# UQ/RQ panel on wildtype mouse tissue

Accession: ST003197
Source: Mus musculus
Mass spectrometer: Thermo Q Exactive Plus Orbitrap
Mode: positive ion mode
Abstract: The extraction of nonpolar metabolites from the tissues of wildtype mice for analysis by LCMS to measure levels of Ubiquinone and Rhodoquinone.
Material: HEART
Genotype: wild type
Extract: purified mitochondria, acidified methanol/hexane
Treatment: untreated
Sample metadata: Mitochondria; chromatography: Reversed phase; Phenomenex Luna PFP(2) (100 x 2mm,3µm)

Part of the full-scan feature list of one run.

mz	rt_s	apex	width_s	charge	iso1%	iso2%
736.433	29	3.9e4	2	1	44	-
767.208	29	3.7e4	2	-	-	-
941.788	29	3.1e4	3	-	-	-
892.345	29	2.2e4	3	-	-	-
787.202	29	2.2e4	3	-	-	-
725.520	29	2.1e4	3	-	-	-
803.170	29	2.1e4	1	-	-	-
740.467	29	2.0e4	2	-	-	-
768.904	29	1.9e4	1	-	-	-
757.147	29	1.7e4	1	-	-	-
608.388	29	8.0e4	2	1	29	-
890.769	29	7.4e4	4	-	-	-
602.846	29	3.5e4	1	-	-	-
648.198	29	2.6e4	3	-	-	-
850.473	29	2.4e4	1	-	-	-
657.367	29	1.9e4	1	-	-	-
605.362	29	1.9e4	1	2	83	-
654.134	29	5.2e4	1	-	-	-
701.397	29	3.2e4	1	-	-	-
794.584	29	3.1e4	3	-	-	-
656.129	29	2.5e4	1	-	-	-
664.730	29	1.9e4	1	-	-	-
616.201	29	7.9e4	1	-	-	-
724.219	29	6.2e4	1	-	-	-
652.177	29	5.7e4	1	-	-	-
632.158	29	5.2e4	1	-	-	-
889.274	29	5.0e4	1	-	-	-
638.169	29	4.4e4	1	-	-	-
710.705	29	3.8e4	1	-	-	-
756.556	29	3.3e4	3	1	55	-
718.720	29	3.2e4	4	-	-	-
627.187	29	3.1e4	1	-	-	-
773.186	29	3.0e4	1	-	-	-
738.151	29	2.5e4	2	-	-	-
664.335	29	2.4e4	1	-	-	-
657.724	29	2.1e4	1	-	-	-
609.311	29	1.8e4	1	-	-	-
881.771	29	1.7e4	2	-	-	-
697.723	29	1.7e4	1	-	-	-
686.312	29	8.8e4	1	-	-	-
